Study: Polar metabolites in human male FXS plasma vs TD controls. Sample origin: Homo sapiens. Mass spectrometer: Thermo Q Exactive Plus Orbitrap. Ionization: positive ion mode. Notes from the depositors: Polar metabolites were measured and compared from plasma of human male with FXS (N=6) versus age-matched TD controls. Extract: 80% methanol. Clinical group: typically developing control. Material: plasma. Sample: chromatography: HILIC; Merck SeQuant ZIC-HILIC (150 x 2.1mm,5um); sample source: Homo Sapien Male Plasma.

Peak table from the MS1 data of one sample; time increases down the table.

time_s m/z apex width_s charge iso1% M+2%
249 109.076 2.4e5 142 - - -
249 170.081 2.0e5 40 - - -
249 87.056 8.3e4 80 - - -
249 135.092 7.7e4 12 - - -
249 205.118 7.3e4 29 - - -
249 177.113 6.7e4 10 - - -
249 138.091 6.0e4 16 - - -
249 227.139 4.6e4 9 - - -
250 94.065 1.4e5 23 - - -
250 104.111 8.4e4 17 - - -
250 172.133 7.0e4 49 - - -
250 210.076 5.5e4 9 - - -
250 213.094 5.3e4 16 - - -
252 128.071 4.7e5 33 - - -
252 186.112 4.0e5 20 1 12 -
252 181.097 2.1e5 196 - - -
252 256.117 1.3e5 22 - - -
252 116.144 6.2e4 26 - - -
252 97.040 6.1e4 24 - - -
252 167.154 6.1e4 24 - - -
252 183.077 5.9e4 19 - - -
252 150.091 5.8e4 37 - - -
252 223.165 5.7e4 35 - - -
252 137.107 5.2e4 12 - - -
252 221.092 5.1e4 24 - - -
252 241.118 5.0e4 12 - - -
253 154.050 1.5e5 22 - - -
253 277.199 1.5e5 96 - - -
253 215.102 1.0e5 66 - - -
253 198.112 6.5e4 16 - - -
253 119.060 6.4e4 16 - - -
253 189.038 6.3e4 7 - - -
253 286.139 6.3e4 12 - - -
253 206.154 5.0e4 16 - - -
253 205.097 4.9e4 13 - - -
254 257.113 3.4e5 19 - - -
254 191.048 2.2e5 19 - - -
254 343.189 7.9e4 13 - - -
254 167.056 7.4e4 23 - - -
254 122.086 7.3e4 19 - - -
254 261.087 5.9e4 30 - - -
256 160.133 4.6e5 19 - - -
256 87.092 4.4e5 92 - - -
256 244.097 2.1e5 19 - - -
256 131.162 1.1e5 141 - - -
256 260.071 7.9e4 20 - - -
256 421.173 6.5e4 16 - - -
256 136.067 6.2e4 10 - - -
256 355.368 5.4e4 6 - - -
256 244.118 5.3e4 16 - - -
257 276.180 2.1e5 22 - - -
257 151.097 1.3e5 39 - - -
257 169.133 8.1e4 73 - - -
257 184.097 6.3e4 24 - - -
257 184.133 6.1e4 9 - - -
257 236.072 5.7e4 17 - - -
257 132.149 5.6e4 13 - - -
257 200.058 5.5e4 12 - - -
257 146.165 5.0e4 22 - - -
259 134.027 4.8e5 14 - - -
259 88.022 3.3e5 27 - - -
259 212.103 2.3e5 32 - - -
259 138.066 1.6e5 148 - - -
259 142.105 7.3e4 69 - - -
259 212.084 6.0e4 7 - - -
259 232.118 5.7e4 23 - - -
260 143.081 2.6e5 189 - - -
260 187.108 2.5e5 131 - - -
260 89.108 1.0e5 121 - - -
260 211.144 7.3e4 22 - - -
260 96.064 6.7e4 19 - - -
262 140.082 1.8e5 185 - - -
262 137.082 1.6e5 109 - - -
262 132.065 1.4e5 33 - - -
262 236.035 1.3e5 53 - - -
262 132.121 1.3e5 158 - - -
262 118.082 1.2e5 27 - - -
262 209.092 1.1e5 113 - - -
262 204.123 6.3e4 30 - - -
262 220.040 5.8e4 10 - - -
262 175.086 5.6e4 24 - - -
262 168.102 4.9e4 22 - - -
262 237.123 4.4e4 14 - - -
262 100.040 4.1e4 9 - - -
263 112.051 3.3e5 24 - - -
263 232.040 2.1e5 36 - - -
263 137.059 2.0e5 128 - - -
263 114.103 1.6e5 128 - - -
263 118.091 1.1e5 59 - - -
263 292.131 1.1e5 16 - - -
263 176.118 8.5e4 27 - - -
263 230.102 7.5e4 33 - - -
263 129.139 7.4e4 42 - - -
263 428.275 7.1e4 53 - - -
263 196.108 6.6e4 52 - - -
263 274.164 6.6e4 12 - - -
263 257.959 6.2e4 20 - - -
263 176.107 5.5e4 17 - - -
263 448.136 5.0e4 10 - - -
265 200.092 2.6e5 19 - - -
265 139.086 2.3e5 195 - - -
265 149.071 2.2e5 189 - - -
265 195.106 1.3e5 92 - - -
265 271.092 1.1e5 13 - - -
265 180.113 8.9e4 116 - - -
265 148.087 8.6e4 103 - - -
265 339.373 8.5e4 109 - - -
265 284.196 8.1e4 59 - - -
265 161.071 6.9e4 23 - - -
265 177.113 6.1e4 13 - - -
265 178.108 5.7e4 30 - - -
266 220.118 4.7e5 16 - - -
266 128.082 3.2e5 178 - - -
266 255.155 8.6e4 80 - - -
266 258.108 7.9e4 23 - - -
266 167.101 7.1e4 36 - - -
266 142.061 6.3e4 7 - - -
266 156.065 6.3e4 9 - - -
267 155.081 2.3e5 191 - - -
267 176.070 2.3e5 16 - - -
267 106.106 2.0e5 123 - - -
267 169.072 1.5e5 59 - - -
267 163.098 1.2e5 165 - - -
267 168.076 1.0e5 26 - - -
267 140.070 9.6e4 43 - - -
267 179.092 8.8e4 62 - - -
267 160.062 7.7e4 22 - - -
267 212.139 7.6e4 75 - - -
267 207.124 6.6e4 35 - - -
267 152.057 6.3e4 66 - - -
267 94.930 6.2e4 11 - - -
267 161.128 5.7e4 56 - - -
267 165.066 5.3e4 33 - - -
267 91.095 5.1e4 22 - - -
269 115.063 4.5e5 6 - - -
269 189.123 2.4e5 72 - - -
269 130.065 2.0e5 10 - - -
269 214.143 1.1e5 26 - - -
269 217.118 9.8e4 17 - - -
269 149.082 7.9e4 57 - - -
269 248.169 7.9e4 42 - - -
269 129.055 7.7e4 30 - - -
269 207.087 5.8e4 30 - - -
270 145.097 4.1e5 36 - - -
270 218.102 2.3e5 141 - - -
270 279.159 1.4e5 27 - - -
270 98.060 1.2e5 50 - - -
270 156.077 8.5e4 101 - - -
272 143.154 3.2e5 24 - - -
272 153.102 1.4e5 139 - - -
272 182.084 9.8e4 46 - - -
272 189.113 9.3e4 14 - - -
272 252.144 9.1e4 24 - - -
272 134.071 7.4e4 73 - - -
273 188.055 2.8e5 21 - - -
273 210.133 2.3e5 17 - - -
273 151.086 1.7e5 123 - - -
273 296.149 1.1e5 19 - - -
275 146.117 5.2e5 23 - - -
275 325.153 3.8e5 23 - - -
275 112.040 2.2e5 16 - - -
276 114.058 5.6e5 19 - - -
276 258.125 1.9e5 21 - - -
276 112.076 1.1e5 57 - - -
276 190.097 1.1e5 92 - - -
276 114.661 1.0e5 16 - - -
277 281.127 3.7e5 19 - - -
277 258.170 3.6e5 11 - - -
277 289.046 2.9e5 11 - - -
277 101.071 2.1e5 34 - - -
277 200.184 2.0e5 27 - - -
277 192.102 2.0e5 16 - - -
277 157.133 1.9e5 105 - - -
277 162.102 1.8e5 44 - - -
277 228.232 1.8e5 96 - - -
277 158.030 1.6e5 13 - - -
277 193.097 1.5e5 142 - - -
277 302.196 1.3e5 17 - - -
277 368.424 1.3e5 191 - - -
277 90.055 1.2e5 176 - - -
277 211.071 1.1e5 23 - - -
277 113.476 1.1e5 14 - - -
277 174.095 1.0e5 17 - - -
277 182.092 1.0e5 89 - - -
277 158.040 7.1e4 17 - - -
279 228.122 5.6e5 16 - - -
279 86.072 4.2e5 19 - - -
279 184.108 1.6e5 83 - - -
279 123.092 1.6e5 72 - - -
279 260.149 1.4e5 20 - - -
279 154.020 1.0e5 23 - - -
279 291.045 8.7e4 10 - - -
280 175.144 1.9e5 41 - - -
280 155.092 1.8e5 23 - - -
280 105.045 1.4e5 152 - - -
280 103.087 6.7e4 66 - - -
282 170.117 1.8e5 24 - - -
282 167.118 1.3e5 30 - - -
282 89.071 8.4e4 14 - - -
282 245.149 7.6e4 86 - - -
283 205.082 2.3e5 24 - - -
283 170.092 8.5e4 29 - - -
285 150.077 3.3e5 98 - - -
285 125.082 2.0e5 10 - - -
285 114.084 1.7e5 13 - - -
285 114.088 1.7e5 19 - - -
285 163.042 1.6e5 20 - - -
285 154.086 1.0e5 42 - - -
286 181.053 4.6e5 16 - - -
286 192.069 2.5e5 16 - - -
286 226.082 1.4e5 9 - - -
287 130.123 5.1e5 96 - - -
287 137.071 2.7e5 125 - - -
287 116.107 2.4e5 46 - - -
287 99.092 2.4e5 128 - - -
287 115.073 1.9e5 10 - - -
287 179.118 1.8e5 52 - - -
287 174.058 1.5e5 14 - - -
287 184.181 1.3e5 9 - - -
287 180.113 1.3e5 26 - - -
287 279.159 1.2e5 27 - - -
287 191.081 1.1e5 49 - - -
287 213.094 1.1e5 14 - - -
287 195.088 9.6e4 26 - - -
287 177.138 8.7e4 13 - - -
287 135.092 8.4e4 52 - - -
287 182.048 7.6e4 27 - - -
289 144.081 5.0e5 13 - - -
289 159.121 3.4e5 17 - - -
289 131.049 3.3e5 13 - - -
289 165.113 2.3e5 162 - - -
289 122.071 1.5e5 50 - - -
289 298.114 1.1e5 11 - - -
289 228.134 8.3e4 16 - - -
289 148.116 8.0e4 44 - - -
289 313.175 7.8e4 13 - - -
290 149.060 3.5e5 14 - - -
290 786.599 1.2e5 29 - - -
290 116.082 1.0e5 27 - - -
290 156.102 7.5e4 32 - - -
290 115.050 7.4e4 24 - - -
292 117.102 2.8e5 66 - - -
292 190.086 2.4e5 16 - - -
292 107.049 2.0e5 14 - - -
292 155.154 1.2e5 85 - - -
292 193.133 1.2e5 27 - - -
292 121.078 1.0e5 13 - - -
292 428.275 1.0e5 21 - - -
292 148.087 9.4e4 46 - - -
293 244.063 1.6e5 14 - - -
293 130.050 1.5e5 16 - - -
293 176.111 1.2e5 10 - - -
293 149.082 1.0e5 26 - - -
293 189.113 8.7e4 47 - - -
293 213.159 8.6e4 32 - - -
293 236.073 7.4e4 37 - - -
293 271.092 6.7e4 7 - - -
293 82.066 6.5e4 14 - - -
293 400.243 6.3e4 19 - - -
295 139.050 1.4e5 50 - - -
295 132.065 1.4e5 17 - - -
295 207.113 1.2e5 14 - - -
295 328.139 1.1e5 14 - - -
295 227.102 9.4e4 29 - - -
295 270.109 9.2e4 9 - - -
295 142.105 8.7e4 42 - - -
295 179.081 8.6e4 40 - - -
295 119.068 7.3e4 7 - - -
295 200.237 6.3e4 43 - - -
295 198.112 6.0e4 17 - - -
295 118.134 5.8e4 17 - - -
296 214.091 4.2e5 171 - - -
296 208.144 2.7e5 194 - - -
296 126.074 2.1e5 122 - - -
296 230.150 1.3e5 47 - - -
296 202.108 9.7e4 32 - - -
296 230.117 7.4e4 16 - - -
296 192.123 6.8e4 26 - - -
297 214.099 1.1e5 27 - - -
297 170.064 1.0e5 30 - - -
297 546.487 7.3e4 46 - - -
297 122.096 7.1e4 29 - - -
297 134.071 6.3e4 27 - - -
297 177.066 6.0e4 20 - - -
299 286.147 4.1e5 17 - - -
299 250.093 3.3e5 40 - - -
299 126.066 2.8e5 21 - - -
299 136.087 2.4e5 37 - - -
299 201.123 2.0e5 46 - - -
299 201.131 8.9e4 13 - - -
299 196.108 8.8e4 32 - - -
299 521.511 7.9e4 33 - - -
299 252.048 7.3e4 26 - - -
299 207.124 7.2e4 26 - - -
299 365.206 6.3e4 17 - - -
299 106.100 5.4e4 10 - - -
299 160.062 5.3e4 23 - - -
299 179.130 5.1e4 16 - - -
300 161.128 3.5e5 19 - - -
300 194.129 1.2e5 41 - - -
300 200.092 8.4e4 32 - - -
300 225.123 8.3e4 39 - - -
300 176.118 8.2e4 24 - - -
300 169.060 6.8e4 13 - - -
300 164.118 6.8e4 36 - - -
300 259.190 5.8e4 16 - - -
300 268.096 5.3e4 17 - - -
302 142.097 1.8e5 49 - - -
302 372.318 1.7e5 53 - - -
302 339.373 1.5e5 50 - - -
302 153.102 1.5e5 52 - - -
302 222.112 1.3e5 46 - - -
302 198.123 1.2e5 53 - - -
302 197.092 9.7e4 49 - - -
302 214.143 7.9e4 22 - - -
302 130.097 7.5e4 36 - - -
302 119.086 7.3e4 22 - - -
302 164.070 5.3e4 11 - - -
302 203.102 5.2e4 19 - - -
303 143.118 5.3e5 19 - - -
303 113.071 3.0e5 189 - - -
303 294.154 2.3e5 16 - - -
303 172.097 1.7e5 26 - - -
303 133.097 1.6e5 178 - - -
303 160.097 1.3e5 49 - - -
303 184.052 1.1e5 17 - - -
303 416.373 1.0e5 46 - - -
303 220.133 1.0e5 21 - - -
303 316.136 9.6e4 20 - - -
303 257.149 9.3e4 23 - - -
303 182.084 8.1e4 14 - - -
303 236.035 7.1e4 14 - - -
303 126.077 6.8e4 42 - - -
303 126.091 6.1e4 7 - - -
303 101.116 5.8e4 10 - - -
303 157.061 5.8e4 10 - - -
303 134.117 5.4e4 7 - - -
303 550.628 5.4e4 10 - - -
303 242.284 5.3e4 10 - - -
303 104.104 5.3e4 17 - - -
303 178.116 5.3e4 10 - - -
303 204.138 5.0e4 10 - - -
305 159.028 2.5e5 16 - - -
305 284.196 9.7e4 11 - - -
305 133.076 9.2e4 49 - - -
305 105.074 8.6e4 17 - - -
305 212.104 8.1e4 7 - - -
305 184.144 6.4e4 37 - - -
305 177.095 5.5e4 13 - - -
305 103.087 5.3e4 11 - - -
306 128.953 1.2e5 19 - - -
306 73.085 7.8e4 47 - - -
306 175.098 6.9e4 26 - - -
306 237.123 6.6e4 17 - - -
307 118.082 1.2e5 13 - - -
307 114.078 5.9e4 14 - - -
307 152.057 4.9e4 14 - - -
309 102.092 3.5e5 148 - - -
309 173.128 2.1e5 30 - - -
309 156.113 1.4e5 131 - - -
309 165.066 8.4e4 36 - - -
309 260.122 6.2e4 24 - - -
309 232.083 5.5e4 11 - - -
309 128.107 5.0e4 11 - - -
309 224.139 5.0e4 9 - - -
310 94.065 2.6e5 23 - - -
310 120.102 2.5e5 19 - - -
310 114.111 2.3e5 54 - - -
310 258.125 1.9e5 30 - - -
310 217.118 1.4e5 17 - - -
310 152.070 1.4e5 43 - - -
310 244.111 9.1e4 17 - - -
310 138.091 7.0e4 14 - - -
310 189.160 6.7e4 33 - - -
310 158.040 6.2e4 27 - - -
310 201.131 5.1e4 9 - - -
310 257.258 5.1e4 20 - - -
310 136.067 4.4e4 7 - - -
312 200.176 2.3e5 14 - - -
312 209.128 6.0e4 27 - - -
313 150.102 9.8e4 39 - - -
313 140.126 5.4e4 19 - - -
313 91.095 4.9e4 11 - - -
315 136.021 1.2e5 57 - - -
315 184.068 1.0e5 17 - - -
315 216.084 8.5e4 20 - - -
315 209.149 4.7e4 10 - - -
316 170.129 1.7e5 36 - - -
316 140.013 1.4e5 19 - - -
316 144.095 1.2e5 10 - - -
316 181.039 1.1e5 20 - - -
316 332.206 6.1e4 9 - - -
316 130.106 6.1e4 14 - - -
316 253.056 5.5e4 7 - - -
316 206.154 4.6e4 19 - - -
318 192.065 3.6e5 16 - - -
318 101.108 1.5e5 62 - - -
318 132.096 1.4e5 7 - - -
318 182.129 1.3e5 89 - - -
318 316.189 8.4e4 27 - - -
